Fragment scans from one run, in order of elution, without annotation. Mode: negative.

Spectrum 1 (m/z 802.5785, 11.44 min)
59.0128 100
60.9352 10
71.0127 45
78.9582 15
89.0234 98
101.0233 46
113.0233 26
119.0342 29
160.8418 12
279.2341 8
281.2495 20
281.2865 16
329.2485 10
355.2650 39
382.3337 45
396.3504 16
464.3146 9
701.6926 11

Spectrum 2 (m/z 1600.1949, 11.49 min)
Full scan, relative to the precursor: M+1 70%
140.0110 3
196.0373 2
232.3167 2
281.2449 3
283.2645 33
301.6524 6
349.2754 100
350.2723 3
711.5134 4
711.6584 3
741.4159 2
812.5880 11
1202.7336 2
1400.5046 2
1431.8412 2

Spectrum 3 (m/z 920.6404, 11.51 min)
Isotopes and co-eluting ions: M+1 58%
102.1365 9
283.2435 36
325.3110 100
327.2337 61
591.5587 10
703.9318 26
741.1871 11

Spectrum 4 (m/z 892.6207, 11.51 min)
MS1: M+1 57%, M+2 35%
78.0402 7
96.9592 65
215.0892 14
215.1144 94
451.8680 8
530.3054 8
892.6217 100

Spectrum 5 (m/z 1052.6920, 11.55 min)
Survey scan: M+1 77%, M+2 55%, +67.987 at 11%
78.9581 36
114.0106 14
135.9565 14
150.8650 15
283.2440 54
290.1671 15
319.3953 14
327.2328 100
405.8021 14
444.5039 13
467.3892 80
544.9205 15
702.3202 33

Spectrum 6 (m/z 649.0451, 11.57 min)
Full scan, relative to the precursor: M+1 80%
59.9694 1
60.9391 4
60.9423 1
127.8830 1
213.0139 3
301.7155 2
336.7235 1
347.0132 2
367.0215 2
387.0284 3
435.0243 19
521.0221 2
599.0558 2
629.0400 5
646.1577 1
649.0460 100

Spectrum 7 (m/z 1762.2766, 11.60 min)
140.0108 2
281.2490 100
283.2328 2
283.2646 35
309.2773 3
480.3103 2
701.9117 2
744.5580 13
1105.9509 2

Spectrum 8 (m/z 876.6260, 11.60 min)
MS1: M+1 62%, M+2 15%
60.9349 11
60.9380 14
61.9873 8
78.9582 19
96.9592 79
168.0426 18
281.2507 8
301.7067 12
702.4036 16
730.5735 8
876.6251 100

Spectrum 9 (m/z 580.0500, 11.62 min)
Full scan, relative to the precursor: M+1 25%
60.9400 2
60.9433 1
112.0146 1
113.0492 1
367.0354 9
482.5043 1
491.0493 1
559.0337 2
560.0444 3
580.0500 100

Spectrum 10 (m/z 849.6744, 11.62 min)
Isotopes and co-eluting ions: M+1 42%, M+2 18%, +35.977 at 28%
59.0904 8
60.9389 12
60.9420 18
61.9873 43
78.9580 100
152.9962 9
168.0425 100
235.9336 8
301.7108 13
484.3743 10
703.1359 21
789.6456 36

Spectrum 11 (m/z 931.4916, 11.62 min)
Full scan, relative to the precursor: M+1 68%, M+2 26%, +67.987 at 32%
78.9579 43
165.8380 14
196.0364 19
234.9354 18
246.1077 18
280.9784 21
283.2640 20
297.9148 15
308.9723 37
374.9641 15
453.7845 16
473.1992 16
497.2003 25
499.2171 18
527.2108 50
529.2272 100
703.1755 37

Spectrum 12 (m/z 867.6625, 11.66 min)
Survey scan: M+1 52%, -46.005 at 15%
60.9394 14
61.9874 21
62.8839 5
78.9581 100
100.9940 6
168.0424 78
701.7401 12
807.6431 38

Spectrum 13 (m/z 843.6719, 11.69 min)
59.0128 59
60.9407 29
71.0129 19
78.9580 100
89.0233 44
101.0233 25
102.8683 10
119.0341 16
168.0427 90
234.1122 13
283.2614 12
701.9265 13
721.4525 12
781.3825 12
783.6425 63

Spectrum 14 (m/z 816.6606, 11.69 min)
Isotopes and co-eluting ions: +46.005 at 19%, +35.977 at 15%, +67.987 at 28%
59.0128 100
60.9423 9
71.0127 37
78.9580 67
89.0234 95
101.0235 37
113.0236 20
119.0341 28
149.0442 4
168.0428 40
179.0559 8
281.2498 6
295.3020 16
301.7101 7
341.3108 5
396.3494 45
704.3529 9
816.6651 16

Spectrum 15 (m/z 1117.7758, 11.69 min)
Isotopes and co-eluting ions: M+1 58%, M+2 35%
83.0129 8
87.0077 69
89.0233 10
100.0401 7
101.0233 6
113.0239 11
126.0553 11
142.0500 13
168.0656 6
170.0456 7
290.0887 100
294.2061 6
440.9145 5
447.9745 5
875.7247 7
913.2750 6
1117.7777 9

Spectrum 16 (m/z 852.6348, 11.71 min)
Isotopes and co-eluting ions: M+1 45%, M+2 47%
60.9418 24
71.0129 33
89.0234 100
101.0237 43
113.0235 25
119.0340 33
179.0564 18
213.0147 12
250.1906 10
295.3012 13
304.6854 9
329.2507 9
341.8813 9
396.3493 48
669.2697 10
702.6052 17
743.8785 9
816.6555 17

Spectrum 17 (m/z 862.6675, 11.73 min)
60.9399 93
116.0463 42
213.0149 100
220.1895 46
236.1129 43
291.7362 44
639.3533 42
701.6283 53
701.7468 60

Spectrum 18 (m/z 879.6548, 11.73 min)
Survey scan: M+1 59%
61.9873 100
72.0877 3
116.1256 3
139.9261 4
313.9948 4
432.1711 4
701.2776 8

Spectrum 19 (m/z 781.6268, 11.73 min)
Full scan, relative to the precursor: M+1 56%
60.9381 8
78.9581 100
124.1164 3
168.0426 74
331.2661 5
332.2711 8
333.2745 7
672.7945 3
680.1938 3
701.2275 3
781.6247 35

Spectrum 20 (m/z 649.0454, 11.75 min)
60.9397 3
213.0138 3
347.0129 2
367.0192 2
387.0278 2
435.0238 19
481.0116 2
580.0573 2
629.0393 3
649.0468 100

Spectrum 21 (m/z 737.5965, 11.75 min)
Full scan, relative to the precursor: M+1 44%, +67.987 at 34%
60.9411 11
97.0648 11
111.0599 4
123.0812 4
125.0964 100
169.0867 7
187.0975 18
255.2332 55
261.1351 10
281.2961 4
282.7525 4
499.3635 11
520.1010 4
571.3591 4
581.6431 4
702.9639 8
717.1229 4

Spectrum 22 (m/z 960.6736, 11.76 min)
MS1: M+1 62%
115.9200 9
181.8571 8
215.1030 100
215.1282 23
276.0547 9
283.2449 18
327.2341 36
354.9595 10
365.3429 48
493.6963 8
605.7554 10

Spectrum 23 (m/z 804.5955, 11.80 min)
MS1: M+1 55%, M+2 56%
59.0129 11
60.8947 22
78.9579 35
78.9626 8
100.9261 7
140.0115 12
160.8415 11
168.0428 12
190.8577 7
215.1571 36
215.1830 86
255.2338 55
281.2492 100
327.2344 34
357.2794 80
464.3158 12
480.3045 9

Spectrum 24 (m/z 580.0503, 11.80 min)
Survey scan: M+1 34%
60.9397 1
60.9425 1
367.0358 9
372.2785 1
384.9813 1
491.0436 1
559.0387 2
560.0410 2
580.0501 100

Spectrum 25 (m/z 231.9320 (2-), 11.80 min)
84.9376 22
99.9248 92
100.9327 43
113.9405 15
115.9198 72
116.9276 51
127.8698 18
129.9355 35
142.9434 40
143.9514 54
144.9225 27
147.9462 12
157.9305 16
175.9414 100
186.9339 55
187.9416 70
218.6624 14
218.9235 10

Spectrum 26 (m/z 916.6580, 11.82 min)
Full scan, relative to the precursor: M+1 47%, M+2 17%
96.9591 77
156.9147 6
349.2721 7
456.2023 6
702.9788 8
751.0817 7
754.5414 6
888.2593 6
916.6558 100

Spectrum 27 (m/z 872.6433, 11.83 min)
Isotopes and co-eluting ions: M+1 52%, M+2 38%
60.9369 13
65.0976 6
78.9582 8
168.0433 8
279.2333 100
281.2494 7
301.7104 7
325.3120 35
377.0477 5
399.4435 5
414.3494 5
669.2265 6

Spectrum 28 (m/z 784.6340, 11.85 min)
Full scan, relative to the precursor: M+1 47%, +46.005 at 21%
59.0128 100
60.9412 26
71.0129 49
78.9580 92
89.0234 96
101.0232 47
113.0230 20
119.0342 25
168.0424 49
267.2333 17
281.2491 34
283.2627 14
295.2648 12
309.2806 25
335.2960 31
604.5657 19
701.4168 17
784.6378 37

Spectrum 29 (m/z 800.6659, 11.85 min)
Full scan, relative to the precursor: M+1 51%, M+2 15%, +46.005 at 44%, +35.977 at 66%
59.0127 80
60.9416 18
71.0128 43
78.9577 11
89.0235 100
101.0234 51
113.0233 25
119.0341 28
162.8385 11
255.2331 17
277.2173 12
380.3540 18
638.6185 11
701.5096 16

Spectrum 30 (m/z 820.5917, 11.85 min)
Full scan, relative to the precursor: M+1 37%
59.0127 36
60.9403 28
60.9434 21
78.9580 100
89.0235 21
140.0111 21
168.0422 41
255.2332 26
269.2498 46
281.2491 65
282.2515 64
283.2617 27
285.2590 33
311.2957 100
329.2487 98
390.2226 18
702.1605 32
760.6263 37

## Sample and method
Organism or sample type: Danio rerio
Mass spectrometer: Thermo Q Exactive HF-X Orbitrap
This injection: time: 4 weeks; method: reversed phase C18, positive/negative switching, lipidomics; genotype: wild type; material: muscle; chromatography: Reversed phase; ACQUITY UPLC BEH C18 (100 x 2.1mm,1.7um)
Study: Lipidomics of Tango2 Deficient and Wildtype Zebrafish Muscle Tissue
